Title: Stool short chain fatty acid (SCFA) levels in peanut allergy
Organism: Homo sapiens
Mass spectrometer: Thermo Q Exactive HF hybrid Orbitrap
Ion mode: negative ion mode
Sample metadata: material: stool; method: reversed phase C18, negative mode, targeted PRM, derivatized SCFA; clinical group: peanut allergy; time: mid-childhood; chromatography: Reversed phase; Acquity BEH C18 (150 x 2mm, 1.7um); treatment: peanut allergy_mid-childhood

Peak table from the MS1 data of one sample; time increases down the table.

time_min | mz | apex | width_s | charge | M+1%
8.50 | 229.1091 | 2.2e4 | 2 | - | -
8.50 | 322.1164 | 2.2e4 | 6 | - | -
8.50 | 170.0352 | 2.2e4 | 4 | - | -
8.50 | 180.0883 | 2.1e4 | 2 | - | -
8.50 | 318.1320 | 2.0e4 | 3 | - | -
8.50 | 333.1220 | 2.0e4 | 8 | - | -
8.51 | 188.9325 | 2.0e4 | 5 | - | -
8.52 | 189.9309 | 2.3e4 | 8 | - | -
8.52 | 240.9107 | 1.9e4 | 2 | - | -
8.52 | 154.9415 | 2.1e4 | 2 | - | -
8.52 | 180.9574 | 2.0e4 | 4 | - | -
8.53 | 259.0838 | 2.3e4 | 3 | - | -
8.53 | 347.1376 | 2.0e4 | 3 | - | -
8.53 | 199.0835 | 2.1e4 | 2 | - | -
8.53 | 362.1485 | 1.8e4 | 2 | - | -
8.54 | 281.0793 | 2.6e4 | 2 | - | -
8.54 | 205.1090 | 2.4e4 | 8 | - | -
8.54 | 207.9339 | 2.3e4 | 3 | - | -
8.54 | 167.0202 | 2.3e4 | 4 | - | -
8.54 | 186.9288 | 1.8e4 | 4 | - | -
8.55 | 236.9293 | 3.5e4 | 9 | - | -
8.55 | 176.9596 | 2.2e4 | 1 | - | -
8.55 | 378.9187 | 2.0e4 | 4 | - | -
8.55 | 196.8846 | 1.7e4 | 2 | - | -
8.55 | 288.9366 | 1.7e4 | 1 | - | -
8.56 | 178.0503 | 2.1e4 | 8 | - | -
8.56 | 237.9301 | 1.9e4 | 4 | - | -
8.57 | 299.9192 | 2.4e4 | 4 | - | -
8.59 | 174.0300 | 3.4e4 | 4 | - | -
8.59 | 327.1213 | 3.3e4 | 13 | - | -
8.59 | 163.0253 | 2.8e4 | 3 | - | -
8.59 | 302.1372 | 2.5e4 | 4 | - | -
8.59 | 209.0829 | 2.4e4 | 2 | - | -
8.59 | 151.0252 | 2.4e4 | 3 | - | -
8.59 | 229.1093 | 2.3e4 | 1 | - | -
8.59 | 290.1010 | 2.1e4 | 2 | - | -
8.60 | 322.1060 | 3.7e4 | 10 | - | -
8.60 | 199.0984 | 3.0e4 | 7 | - | -
8.60 | 367.1275 | 2.7e4 | 8 | - | -
8.60 | 322.1166 | 2.7e4 | 4 | - | -
8.60 | 297.1531 | 2.5e4 | 4 | - | -
8.60 | 214.8326 | 3.0e4 | 27 | - | -
8.61 | 233.1155 | 2.6e4 | 4 | - | -
8.61 | 304.9142 | 2.0e4 | 3 | - | -
8.61 | 353.1483 | 3.8e4 | 8 | - | -
8.61 | 268.1055 | 3.5e4 | 6 | - | -
8.61 | 265.1057 | 3.4e4 | 5 | - | -
8.61 | 279.1213 | 3.0e4 | 3 | - | -
8.61 | 277.0947 | 3.0e4 | 5 | - | -
8.61 | 317.1368 | 3.0e4 | 10 | - | -
8.61 | 264.0740 | 3.0e4 | 15 | - | -
8.61 | 172.0720 | 2.9e4 | 10 | - | -
8.61 | 324.1326 | 2.8e4 | 7 | - | -
8.61 | 209.0577 | 2.8e4 | 3 | - | -
8.61 | 357.1432 | 2.7e4 | 5 | - | -
8.61 | 191.0762 | 2.7e4 | 11 | - | -
8.61 | 310.1165 | 2.7e4 | 2 | - | -
8.61 | 261.0742 | 2.7e4 | 4 | - | -
8.61 | 161.0654 | 2.6e4 | 3 | - | -
8.61 | 333.1320 | 2.6e4 | 2 | - | -
8.61 | 366.1435 | 2.6e4 | 5 | - | -
8.61 | 259.1314 | 2.5e4 | 3 | - | -
8.61 | 239.1149 | 2.4e4 | 2 | - | -
8.62 | 215.0762 | 2.6e4 | 5 | - | -
8.62 | 153.0490 | 2.6e4 | 4 | - | -
8.62 | 238.9315 | 2.5e4 | 3 | - | -
8.63 | 297.1531 | 2.4e4 | 1 | - | -
8.63 | 191.9457 | 2.6e4 | 1 | - | -
8.64 | 263.0787 | 3.3e4 | 6 | - | -
8.64 | 187.0064 | 2.2e4 | 3 | - | -
8.64 | 170.9435 | 2.1e4 | 1 | - | -
8.64 | 216.0775 | 3.3e4 | 18 | - | -
8.65 | 251.0686 | 3.2e4 | 2 | - | -
8.65 | 365.1481 | 3.1e4 | 16 | - | -
8.65 | 291.1112 | 3.0e4 | 10 | - | -
8.65 | 198.0415 | 2.7e4 | 13 | - | -
8.65 | 302.1373 | 2.7e4 | 3 | - | -
8.65 | 166.0250 | 3.6e4 | 13 | - | -
8.65 | 305.1270 | 3.3e4 | 12 | - | -
8.65 | 293.1006 | 3.3e4 | 7 | - | -
8.65 | 199.0828 | 2.9e4 | 7 | - | -
8.65 | 348.1328 | 2.9e4 | 6 | - | -
8.65 | 266.0795 | 2.9e4 | 4 | - | -
8.65 | 346.1272 | 2.8e4 | 2 | - | -
8.65 | 200.0825 | 2.6e4 | 13 | - | -
8.65 | 202.0812 | 2.6e4 | 6 | - | -
8.65 | 171.0402 | 2.3e4 | 2 | - | -
8.66 | 156.0307 | 4.4e4 | 3 | - | -
8.66 | 307.1162 | 3.6e4 | 15 | - | -
8.66 | 295.1313 | 3.5e4 | 4 | - | -
8.66 | 227.0573 | 3.4e4 | 4 | - | -
8.66 | 255.1101 | 3.4e4 | 7 | - | -
8.66 | 182.0928 | 3.4e4 | 18 | - | -
8.66 | 177.0663 | 3.3e4 | 14 | - | -
8.66 | 336.1218 | 3.3e4 | 9 | - | -
8.66 | 310.1424 | 3.3e4 | 9 | - | -
8.66 | 304.1165 | 3.3e4 | 8 | - | -
8.66 | 331.1163 | 3.3e4 | 13 | - | -
8.66 | 304.1054 | 3.3e4 | 9 | - | -
8.66 | 293.1270 | 3.3e4 | 9 | - | -
8.66 | 236.1151 | 3.3e4 | 18 | - | -
8.66 | 369.1432 | 3.2e4 | 5 | - | -
8.66 | 266.1049 | 3.2e4 | 8 | - | -
8.66 | 318.1321 | 3.1e4 | 8 | - | -
8.66 | 262.0847 | 3.1e4 | 4 | - | -
8.66 | 259.0839 | 3.1e4 | 7 | - | -
8.66 | 254.0686 | 3.1e4 | 8 | - | -
8.66 | 362.1487 | 3.0e4 | 5 | - | -
8.66 | 185.0665 | 3.0e4 | 3 | - | -
8.66 | 354.1324 | 2.9e4 | 7 | - | -
8.66 | 282.0998 | 2.9e4 | 8 | - | -
8.66 | 265.1056 | 2.8e4 | 8 | - | -
8.66 | 238.1097 | 2.8e4 | 3 | - | -
8.66 | 363.1328 | 2.8e4 | 3 | - | -
8.66 | 186.0436 | 2.7e4 | 7 | - | -
8.66 | 170.0352 | 2.7e4 | 4 | - | -
8.66 | 156.0769 | 2.6e4 | 9 | - | -
8.66 | 322.1424 | 2.5e4 | 3 | - | -
8.66 | 349.1170 | 2.4e4 | 4 | - | -
8.67 | 333.1319 | 3.7e4 | 11 | - | -
8.67 | 317.1005 | 3.0e4 | 8 | - | -
8.67 | 265.1209 | 2.7e4 | 5 | - | -
8.69 | 236.9284 | 3.1e4 | 2 | - | -
8.69 | 178.0503 | 2.0e4 | 4 | - | -
8.69 | 189.9309 | 1.9e4 | 4 | - | -
8.70 | 154.9178 | 2.4e4 | 5 | - | -
8.70 | 170.9435 | 2.3e4 | 4 | - | -
8.70 | 187.0386 | 2.0e4 | 4 | - | -
8.70 | 208.9341 | 1.9e4 | 4 | - | -
8.71 | 195.8103 | 3.8e4 | 4 | - | -
8.71 | 238.9315 | 3.0e4 | 16 | - | -
8.71 | 179.9356 | 1.5e4 | 3 | - | -
8.71 | 216.0775 | 3.6e4 | 5 | - | -
8.71 | 309.1108 | 3.5e4 | 22 | - | -
8.71 | 154.9415 | 2.1e4 | 5 | - | -
8.71 | 209.0577 | 2.0e4 | 3 | - | -
8.71 | 174.0495 | 3.0e4 | 19 | - | -
8.71 | 188.0673 | 2.1e4 | 2 | - | -
8.71 | 294.9535 | 1.8e4 | 3 | - | -
8.72 | 150.9459 | 1.9e4 | 4 | - | -
8.72 | 159.9810 | 1.8e4 | 4 | - | -
8.72 | 196.8847 | 1.4e4 | 2 | - | -
8.72 | 152.9245 | 2.1e4 | 4 | - | -
8.73 | 371.9011 | 2.5e4 | 4 | - | -
8.73 | 174.8865 | 2.2e4 | 3 | - | -
8.73 | 379.2340 | 1.9e4 | 5 | - | -
8.73 | 291.0073 | 1.8e4 | 2 | - | -
8.73 | 191.9457 | 1.8e4 | 4 | - | -
8.74 | 180.8989 | 2.7e4 | 11 | - | -
8.75 | 326.1010 | 2.4e4 | 2 | - | -
8.75 | 210.0517 | 4.0e4 | 13 | - | -
8.75 | 268.1055 | 3.7e4 | 11 | - | -
8.75 | 304.1165 | 3.7e4 | 1 | - | -
8.75 | 277.0946 | 3.5e4 | 7 | - | -
8.75 | 266.0795 | 3.4e4 | 3 | - | -
8.75 | 318.1320 | 3.2e4 | 6 | - | -
8.75 | 282.0998 | 3.2e4 | 5 | - | -
8.75 | 163.0254 | 3.1e4 | 4 | - | -
8.75 | 293.1006 | 3.1e4 | 7 | - | -
8.75 | 322.1166 | 2.9e4 | 12 | - | -
8.75 | 305.1370 | 2.8e4 | 2 | - | -
8.75 | 329.1370 | 2.7e4 | 2 | - | -
8.75 | 180.0520 | 2.7e4 | 4 | - | -
8.75 | 300.1103 | 2.6e4 | 3 | - | -
8.75 | 199.0817 | 2.6e4 | 5 | - | -
8.75 | 369.1431 | 2.5e4 | 2 | - | -
8.75 | 349.1171 | 2.4e4 | 2 | - | -
8.75 | 321.1318 | 2.3e4 | 1 | - | -
8.75 | 155.9905 | 2.2e4 | 7 | - | -
8.76 | 174.0301 | 3.8e4 | 7 | - | -
8.76 | 354.1323 | 2.7e4 | 7 | - | -
8.76 | 293.1270 | 2.6e4 | 4 | - | -
8.76 | 322.1423 | 2.6e4 | 2 | - | -
8.76 | 263.1151 | 2.5e4 | 5 | - | -
8.76 | 227.0573 | 2.5e4 | 2 | - | -
8.76 | 185.0670 | 2.5e4 | 2 | - | -
8.76 | 170.0352 | 2.4e4 | 3 | - | -
8.76 | 205.0919 | 2.4e4 | 4 | - | -
8.76 | 209.0829 | 2.4e4 | 3 | - | -
8.76 | 259.1313 | 2.4e4 | 2 | - | -
8.76 | 262.0848 | 2.2e4 | 3 | - | -
8.77 | 222.0517 | 2.5e4 | 3 | - | -
8.77 | 290.1163 | 2.4e4 | 5 | - | -
8.77 | 281.1267 | 2.4e4 | 5 | - | -
8.77 | 209.0577 | 3.1e4 | 6 | - | -
8.77 | 188.0673 | 2.7e4 | 4 | - | -
8.77 | 200.0824 | 2.6e4 | 3 | - | -
8.77 | 343.1273 | 2.6e4 | 6 | - | -
8.77 | 150.0299 | 2.4e4 | 4 | - | -
8.77 | 318.1212 | 2.4e4 | 4 | - | -
8.78 | 254.0684 | 3.6e4 | 3 | - | -
8.78 | 320.1267 | 3.5e4 | 15 | - | -
8.78 | 182.0928 | 2.5e4 | 6 | - | -
8.78 | 302.1371 | 2.5e4 | 4 | - | -
8.78 | 218.0568 | 2.2e4 | 3 | - | -
8.79 | 221.8002 | 4.1e4 | 16 | - | -
8.79 | 236.9293 | 3.5e4 | 15 | - | -
8.79 | 191.9457 | 2.2e4 | 5 | - | -
8.80 | 187.0064 | 1.9e4 | 5 | - | -
8.80 | 238.1097 | 3.0e4 | 6 | - | -
8.81 | 308.9980 | 3.1e4 | 16 | - | -
8.81 | 174.0246 | 2.8e4 | 12 | - | -
8.81 | 199.0827 | 2.7e4 | 8 | - | -
8.81 | 294.9534 | 2.2e4 | 5 | - | -
8.81 | 379.2339 | 2.0e4 | 4 | - | -
8.81 | 215.0763 | 3.5e4 | 13 | - | -
8.81 | 251.0686 | 3.2e4 | 8 | - | -
8.81 | 233.0870 | 3.1e4 | 15 | - | -
8.81 | 322.1423 | 2.9e4 | 2 | - | -
8.81 | 266.1049 | 2.8e4 | 8 | - | -
8.81 | 363.1328 | 2.5e4 | 8 | - | -
8.81 | 260.0900 | 2.4e4 | 2 | - | -
8.81 | 362.1487 | 2.4e4 | 3 | - | -
8.81 | 271.1055 | 2.0e4 | 3 | - | -
8.82 | 206.9722 | 2.2e4 | 6 | - | -
8.82 | 161.0559 | 3.1e4 | 36 | - | -
8.82 | 213.0628 | 3.1e4 | 7 | - | -
8.83 | 189.9309 | 1.6e4 | 1 | - | -
8.83 | 195.8103 | 2.6e4 | 2 | - | -
8.83 | 371.9012 | 2.2e4 | 3 | - | -
8.84 | 304.9139 | 2.2e4 | 2 | - | -
8.84 | 227.8941 | 2.5e4 | 12 | - | -
8.85 | 175.0506 | 2.3e4 | 3 | - | -
8.85 | 226.0498 | 1.9e4 | 2 | - | -
8.85 | 288.9366 | 1.8e4 | 2 | - | -
8.85 | 212.8343 | 2.9e4 | 10 | - | -
8.85 | 326.1878 | 1.8e4 | 2 | - | -
8.86 | 170.9434 | 2.6e4 | 5 | - | -
8.86 | 225.7956 | 2.3e4 | 2 | - | -
8.86 | 232.9321 | 1.9e4 | 2 | - | -
8.87 | 186.0435 | 2.8e4 | 9 | - | -
8.87 | 369.1430 | 2.8e4 | 5 | - | -
8.87 | 300.1104 | 2.3e4 | 4 | - | -
8.87 | 281.0794 | 2.2e4 | 3 | - | -
8.87 | 341.0042 | 2.0e4 | 4 | - | -
8.88 | 293.1006 | 2.8e4 | 5 | - | -
8.88 | 348.1326 | 2.7e4 | 2 | - | -
8.88 | 198.0414 | 2.7e4 | 3 | - | -
8.88 | 188.0674 | 2.6e4 | 4 | - | -
8.88 | 172.0720 | 2.6e4 | 14 | - | -
8.88 | 230.0783 | 2.5e4 | 3 | - | -
8.88 | 290.1162 | 2.5e4 | 3 | - | -
8.88 | 343.1273 | 2.5e4 | 4 | - | -
8.88 | 346.1270 | 2.5e4 | 4 | - | -
8.88 | 241.0498 | 2.3e4 | 9 | - | -
8.88 | 318.1214 | 2.1e4 | 3 | - | -
8.88 | 357.1431 | 3.8e4 | 7 | - | -
8.88 | 282.0997 | 3.5e4 | 12 | - | -
8.88 | 263.0787 | 3.1e4 | 7 | - | -
8.88 | 227.0573 | 3.0e4 | 3 | - | -
8.88 | 151.0252 | 2.9e4 | 5 | - | -
8.88 | 225.0549 | 2.9e4 | 11 | - | -
8.88 | 347.1376 | 2.8e4 | 4 | - | -
8.88 | 170.0352 | 2.7e4 | 6 | - | -
8.88 | 261.0741 | 2.7e4 | 4 | - | -
8.88 | 202.0822 | 2.7e4 | 6 | - | -
8.88 | 366.1433 | 2.7e4 | 9 | - | -
8.88 | 341.1481 | 2.7e4 | 9 | - | -
8.88 | 213.0547 | 2.5e4 | 3 | - | -
8.88 | 279.1212 | 2.2e4 | 3 | - | -
8.89 | 154.9178 | 2.8e4 | 10 | - | -
8.90 | 207.9339 | 2.3e4 | 4 | - | -
8.91 | 227.8941 | 2.9e4 | 4 | - | -
8.91 | 189.9309 | 1.9e4 | 2 | - | -
8.91 | 191.9456 | 1.7e4 | 4 | - | -
8.92 | 187.0064 | 2.0e4 | 2 | - | -
8.92 | 170.9434 | 1.9e4 | 2 | - | -
8.92 | 174.0246 | 1.8e4 | 2 | - | -
8.93 | 180.0519 | 2.1e4 | 2 | - | -
8.94 | 326.1010 | 2.2e4 | 3 | - | -
8.94 | 154.9415 | 2.6e4 | 4 | - | -
8.94 | 178.0502 | 2.0e4 | 2 | - | -
8.95 | 197.9018 | 3.8e4 | 12 | - | -
8.95 | 226.9177 | 2.4e4 | 18 | - | -
8.95 | 180.8989 | 2.4e4 | 4 | - | -
8.95 | 281.1267 | 3.1e4 | 6 | - | -
8.95 | 356.1478 | 3.0e4 | 3 | - | -
8.95 | 185.0660 | 2.7e4 | 5 | - | -
8.96 | 182.0928 | 3.3e4 | 8 | - | -
8.96 | 185.0575 | 3.2e4 | 3 | - | -
8.96 | 265.1208 | 3.1e4 | 3 | - | -
8.96 | 174.0494 | 2.9e4 | 15 | - | -
8.96 | 151.0252 | 2.9e4 | 3 | - | -
8.96 | 322.1423 | 2.7e4 | 6 | - | -
8.96 | 367.1274 | 2.6e4 | 3 | - | -
8.96 | 187.0386 | 2.6e4 | 10 | - | -
8.96 | 161.0653 | 2.4e4 | 5 | - | -
8.97 | 254.0897 | 3.9e4 | 8 | - | -
8.97 | 290.1009 | 3.2e4 | 5 | - | -
8.97 | 212.9826 | 2.9e4 | 26 | - | -
8.97 | 163.0982 | 2.2e4 | 8 | - | -
8.97 | 365.1481 | 3.2e4 | 7 | - | -
8.97 | 198.0414 | 2.7e4 | 8 | - | -
8.97 | 210.0516 | 2.7e4 | 9 | - | -
8.97 | 302.1371 | 2.6e4 | 5 | - | -
8.97 | 205.0919 | 2.4e4 | 1 | - | -
8.99 | 156.0307 | 3.5e4 | 4 | - | -
8.99 | 175.0506 | 2.6e4 | 3 | - | -
8.99 | 262.0847 | 2.5e4 | 2 | - | -
8.99 | 205.8392 | 2.3e4 | 2 | - | -
8.99 | 244.1032 | 2.1e4 | 2 | - | -
9.00 | 277.0947 | 3.1e4 | 10 | - | -
9.00 | 337.1533 | 2.2e4 | 2 | - | -
9.00 | 254.0685 | 4.3e4 | 10 | - | -
9.00 | 199.0388 | 4.0e4 | 23 | - | -
9.00 | 238.1097 | 3.8e4 | 9 | - | -
9.00 | 302.1372 | 3.6e4 | 3 | - | -
9.00 | 212.9826 | 3.4e4 | 4 | - | -
9.00 | 318.1320 | 3.4e4 | 6 | - | -
9.00 | 154.0249 | 3.3e4 | 43 | - | -
9.00 | 202.0814 | 3.3e4 | 13 | - | -
9.00 | 245.0681 | 3.2e4 | 12 | - | -
9.00 | 180.0884 | 3.2e4 | 5 | - | -
9.00 | 348.1328 | 3.1e4 | 3 | - | -
9.00 | 266.0795 | 2.9e4 | 7 | - | -
9.00 | 170.0352 | 2.9e4 | 1 | - | -
9.00 | 171.0402 | 2.8e4 | 3 | - | -
9.00 | 198.0668 | 2.7e4 | 3 | - | -
9.00 | 322.1166 | 2.6e4 | 7 | - | -
9.00 | 221.0870 | 2.5e4 | 3 | - | -
9.01 | 281.0794 | 3.2e4 | 2 | - | -
9.01 | 209.0829 | 3.1e4 | 10 | - | -
9.01 | 252.0739 | 3.0e4 | 7 | - | -
9.01 | 264.0740 | 3.0e4 | 14 | - | -
9.01 | 199.0821 | 2.9e4 | 6 | - | -
9.01 | 366.1432 | 2.8e4 | 1 | - | -
9.01 | 305.1369 | 2.8e4 | 5 | - | -
9.01 | 229.1092 | 2.8e4 | 5 | - | -
9.01 | 261.0741 | 2.5e4 | 4 | - | -
9.01 | 174.0859 | 2.2e4 | 4 | - | -
9.01 | 251.0899 | 3.1e4 | 4 | - | -
9.01 | 311.1376 | 3.1e4 | 11 | - | -
9.01 | 256.1031 | 2.9e4 | 2 | - | -
9.01 | 163.0982 | 2.7e4 | 4 | - | -
9.02 | 236.9293 | 3.7e4 | 16 | - | -
9.02 | 241.0498 | 3.3e4 | 14 | - | -
9.02 | 174.0246 | 2.5e4 | 7 | - | -
9.02 | 215.0338 | 2.3e4 | 3 | - | -
9.03 | 180.8989 | 2.2e4 | 3 | - | -
9.04 | 195.0599 | 2.0e4 | 2 | - | -
9.04 | 154.9415 | 2.8e4 | 2 | - | -
9.04 | 214.8326 | 2.7e4 | 3 | - | -
9.04 | 186.0436 | 2.3e4 | 3 | - | -
9.06 | 205.9371 | 3.6e4 | 4 | - | -
9.06 | 206.9722 | 2.4e4 | 8 | - | -
9.06 | 152.9245 | 2.1e4 | 3 | - | -
9.07 | 225.0549 | 2.8e4 | 10 | - | -
9.07 | 239.9029 | 2.5e4 | 9 | - | -
9.07 | 228.9903 | 3.2e4 | 13 | - | -
9.07 | 367.1274 | 2.8e4 | 4 | - | -
9.08 | 199.0817 | 3.9e4 | 18 | - | -
9.08 | 177.0663 | 3.9e4 | 11 | - | -
9.08 | 346.1269 | 3.8e4 | 2 | - | -
9.08 | 326.1011 | 3.8e4 | 2 | - | -
9.08 | 317.1004 | 3.7e4 | 10 | - | -
9.08 | 343.1273 | 3.6e4 | 12 | - | -
9.08 | 251.0686 | 3.5e4 | 9 | - | -
9.08 | 168.0559 | 3.5e4 | 3 | - | -
9.08 | 227.0573 | 3.5e4 | 2 | - | -
9.08 | 333.1319 | 3.5e4 | 8 | - | -
9.08 | 191.0762 | 3.4e4 | 12 | - | -
9.08 | 348.1328 | 3.4e4 | 2 | - | -
9.08 | 266.0796 | 3.4e4 | 2 | - | -
9.08 | 209.0576 | 3.4e4 | 13 | - | -
9.08 | 265.1057 | 3.3e4 | 20 | - | -
9.08 | 150.0299 | 3.2e4 | 5 | - | -
9.08 | 166.0249 | 3.2e4 | 23 | - | -
9.08 | 170.0352 | 3.1e4 | 6 | - | -
9.08 | 163.0253 | 3.1e4 | 2 | - | -
9.08 | 277.0946 | 3.1e4 | 2 | - | -
9.08 | 213.0628 | 3.0e4 | 5 | - | -
9.08 | 329.1369 | 2.9e4 | 3 | - | -
9.08 | 347.1376 | 2.9e4 | 8 | - | -
9.08 | 318.1213 | 2.8e4 | 4 | - | -
9.08 | 324.1326 | 2.8e4 | 6 | - | -
9.08 | 256.1032 | 2.8e4 | 3 | - | -
9.08 | 344.1478 | 2.7e4 | 2 | - | -
9.08 | 262.0847 | 2.7e4 | 3 | - | -
9.08 | 319.1063 | 2.6e4 | 5 | - | -
9.08 | 212.8344 | 2.6e4 | 8 | - | -
9.09 | 355.1276 | 3.8e4 | 35 | - | -
9.09 | 244.1031 | 2.7e4 | 4 | - | -
9.10 | 216.0775 | 3.4e4 | 16 | - | -
9.10 | 352.1277 | 2.7e4 | 1 | - | -
9.10 | 293.1006 | 3.5e4 | 10 | - | -
9.10 | 357.1431 | 3.0e4 | 4 | - | -
9.10 | 182.0928 | 2.9e4 | 9 | - | -
9.10 | 292.1319 | 2.5e4 | 2 | - | -
9.10 | 226.9177 | 2.2e4 | 4 | - | -
9.11 | 316.9479 | 2.6e4 | 11 | - | -
9.11 | 259.1313 | 2.6e4 | 3 | - | -
9.11 | 229.0922 | 2.4e4 | 2 | - | -
9.13 | 302.1371 | 3.4e4 | 8 | - | -
9.13 | 311.1011 | 2.5e4 | 3 | - | -
9.13 | 329.1368 | 2.1e4 | 4 | - | -
9.14 | 261.0741 | 3.4e4 | 5 | - | -
9.14 | 161.0653 | 3.2e4 | 2 | - | -
9.14 | 363.1327 | 2.7e4 | 5 | - | -
9.14 | 322.1423 | 2.7e4 | 3 | - | -
9.14 | 163.0982 | 2.7e4 | 2 | - | -
